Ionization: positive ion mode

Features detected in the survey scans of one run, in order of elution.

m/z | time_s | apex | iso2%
651.563 | 489 | 1.2e4 | -
301.074 | 489 | 1.2e4 | -
700.489 | 489 | 1.2e4 | -
776.508 | 489 | 1.0e4 | -
378.208 | 489 | 8.7e3 | -
846.516 | 489 | 8.3e3 | -
638.452 | 489 | 7.4e3 | -
765.507 | 489 | 7.2e3 | -
794.506 | 489 | 7.2e3 | -
812.556 | 489 | 6.1e3 | -
158.963 | 489 | 5.4e3 | -
870.520 | 489 | 4.9e3 | -
770.499 | 489 | 4.7e3 | -
643.257 | 489 | 4.6e3 | -
465.242 | 489 | 4.6e3 | -
745.480 | 489 | 4.2e3 | -
639.485 | 489 | 4.1e3 | -
677.550 | 489 | 4.0e3 | -
826.533 | 489 | 3.9e3 | -
384.206 | 489 | 3.4e3 | -
711.407 | 489 | 3.3e3 | -
913.523 | 489 | 3.2e3 | -
846.524 | 489 | 9.2e3 | -
349.183 | 489 | 5.4e3 | -
365.136 | 489 | 3.2e3 | -
218.148 | 489 | 4.7e3 | -
757.554 | 490 | 1.0e4 | -
292.114 | 490 | 3.5e3 | -
781.559 | 490 | 5.3e3 | -
719.628 | 490 | 5.3e3 | -
472.366 | 491 | 4.6e3 | -
383.203 | 491 | 1.7e4 | -
365.300 | 491 | 8.8e3 | -
471.329 | 491 | 4.2e3 | -
833.578 | 492 | 3.3e3 | -
701.556 | 492 | 2.0e4 | -
399.250 | 492 | 3.8e3 | -
339.344 | 492 | 3.8e3 | -
230.138 | 492 | 3.7e3 | -
445.334 | 492 | 4.4e3 | -
494.562 | 493 | 1.0e4 | -
354.284 | 493 | 8.2e3 | -
494.567 | 493 | 1.0e4 | -
236.070 | 493 | 7.0e3 | -
421.231 | 493 | 5.3e3 | -
590.563 | 493 | 4.8e3 | -
515.359 | 493 | 3.2e3 | -
526.532 | 494 | 3.4e3 | -
220.023 | 494 | 5.2e3 | -
218.151 | 495 | 4.1e3 | -
327.195 | 495 | 3.3e3 | -
359.239 | 495 | 9.0e3 | -
247.163 | 495 | 6.0e3 | -
568.564 | 495 | 5.1e3 | -
460.269 | 495 | 4.0e3 | -
552.549 | 496 | 5.0e3 | -
560.412 | 496 | 4.4e3 | -
460.273 | 496 | 4.1e3 | -
357.138 | 497 | 8.3e3 | -
610.576 | 497 | 5.2e3 | -
177.115 | 497 | 3.5e3 | -
336.324 | 497 | 1.0e4 | -
428.334 | 497 | 1.1e4 | -
162.102 | 497 | 4.9e3 | -
245.102 | 497 | 3.7e3 | -
425.213 | 498 | 1.6e4 | -
472.362 | 498 | 9.1e3 | -
516.384 | 498 | 6.1e3 | -
175.096 | 498 | 3.3e3 | -
354.283 | 499 | 7.4e3 | -
218.148 | 499 | 4.2e3 | -
245.099 | 499 | 3.8e3 | -
230.141 | 499 | 4.2e3 | -
226.952 | 499 | 3.8e3 | -
384.306 | 499 | 4.3e3 | -
245.096 | 500 | 3.5e3 | -
220.023 | 501 | 5.8e3 | -
229.139 | 501 | 1.1e4 | -
136.021 | 501 | 6.4e3 | -
471.328 | 501 | 3.5e3 | -
540.551 | 502 | 7.7e3 | 10
230.141 | 502 | 4.2e3 | -
204.123 | 502 | 3.2e3 | -
312.088 | 502 | 7.3e3 | 26
248.055 | 502 | 4.5e3 | -
341.304 | 502 | 3.9e3 | -
272.152 | 502 | 3.3e3 | -
426.218 | 502 | 3.2e3 | -
685.433 | 503 | 2.3e4 | -
633.147 | 503 | 6.4e3 | 40
813.680 | 503 | 3.2e3 | -
229.142 | 503 | 9.9e3 | -
686.435 | 504 | 9.4e3 | -
607.387 | 504 | 4.7e3 | -
701.408 | 504 | 3.6e3 | -
709.510 | 504 | 1.6e4 | -
686.441 | 504 | 9.6e3 | -
560.412 | 504 | 3.6e3 | -
522.597 | 505 | 1.4e4 | 7
406.265 | 506 | 8.1e3 | -
190.107 | 506 | 4.3e3 | -
561.411 | 506 | 3.9e3 | -
710.514 | 506 | 3.9e3 | -
248.055 | 506 | 4.2e3 | -
820.612 | 506 | 3.6e3 | -
220.023 | 506 | 6.6e3 | -
776.587 | 507 | 7.0e3 | -
781.546 | 507 | 4.5e3 | -
177.115 | 508 | 3.4e3 | -
732.556 | 508 | 1.5e4 | 9
737.514 | 508 | 6.1e3 | -
226.952 | 508 | 4.3e3 | -
784.573 | 508 | 4.9e3 | -
638.609 | 508 | 3.9e3 | -
176.117 | 508 | 3.4e3 | -
688.533 | 509 | 2.0e4 | -
693.491 | 509 | 1.1e4 | -
177.112 | 509 | 4.3e3 | -
644.507 | 510 | 2.3e4 | 8
649.463 | 510 | 1.9e4 | -
149.082 | 510 | 6.3e3 | -
284.293 | 510 | 2.3e4 | -
332.332 | 510 | 1.6e4 | -
312.326 | 510 | 1.3e4 | -
241.884 | 510 | 1.1e4 | -
366.373 | 510 | 9.6e3 | -
280.095 | 510 | 9.1e3 | -
393.214 | 510 | 7.5e3 | -
339.347 | 510 | 3.6e3 | -
600.482 | 511 | 2.3e4 | 8
229.139 | 511 | 1.2e4 | -
247.167 | 511 | 6.7e3 | -
236.073 | 511 | 6.6e3 | -
472.360 | 511 | 6.5e3 | -
628.512 | 511 | 4.9e3 | -
471.333 | 511 | 4.6e3 | -
230.141 | 511 | 4.4e3 | -
556.456 | 511 | 2.0e4 | 8
217.104 | 511 | 1.4e4 | -
540.459 | 511 | 1.1e4 | 10
584.486 | 511 | 9.9e3 | 10
512.429 | 511 | 8.0e3 | -
779.537 | 511 | 3.9e3 | -
473.359 | 511 | 1.8e4 | -
427.303 | 511 | 7.5e3 | -
752.525 | 511 | 5.5e3 | -
248.055 | 511 | 4.8e3 | -
245.102 | 511 | 3.4e3 | -
808.581 | 512 | 1.6e4 | 30
218.151 | 512 | 3.8e3 | -
872.532 | 512 | 3.4e3 | -
162.102 | 512 | 4.9e3 | -
261.130 | 513 | 1.2e4 | -
220.026 | 513 | 6.6e3 | -
810.588 | 513 | 3.8e3 | -
177.115 | 513 | 3.6e3 | -
889.523 | 513 | 4.1e3 | -
150.102 | 514 | 7.0e3 | -
245.099 | 514 | 3.5e3 | -
538.344 | 514 | 5.1e3 | -
582.370 | 514 | 3.9e3 | -
121.028 | 515 | 4.5e3 | -
149.023 | 515 | 1.7e4 | -
261.133 | 515 | 1.3e4 | -
429.239 | 515 | 1.1e4 | 13
413.633 | 515 | 6.7e3 | -
538.340 | 515 | 5.1e3 | -
167.034 | 515 | 4.7e3 | -
248.055 | 515 | 5.0e3 | -
166.105 | 516 | 9.8e3 | -
165.112 | 516 | 5.6e3 | -
229.142 | 517 | 1.1e4 | -
152.117 | 517 | 3.2e3 | -
625.390 | 517 | 5.9e3 | -
177.112 | 517 | 3.6e3 | -
139.096 | 517 | 3.6e3 | -
220.023 | 517 | 6.8e3 | -
550.627 | 518 | 8.9e3 | -
218.148 | 518 | 3.4e3 | -
665.459 | 518 | 3.2e3 | -
230.141 | 519 | 4.1e3 | -
605.442 | 519 | 3.5e3 | -
459.302 | 520 | 9.5e3 | -
481.279 | 520 | 5.2e3 | -
234.040 | 520 | 2.3e4 | -
504.358 | 520 | 7.1e3 | -
481.285 | 520 | 5.0e3 | -
403.238 | 520 | 4.5e3 | -
229.139 | 521 | 1.0e4 | -
248.052 | 521 | 4.5e3 | -
766.566 | 521 | 3.1e3 | 25
217.107 | 522 | 1.3e4 | -
261.130 | 522 | 1.2e4 | -
229.142 | 522 | 1.1e4 | -
149.082 | 523 | 5.8e3 | -
164.117 | 523 | 4.2e3 | -
138.102 | 523 | 8.6e3 | -
220.023 | 523 | 6.9e3 | -
577.411 | 523 | 3.9e3 | -
245.099 | 524 | 3.2e3 | -
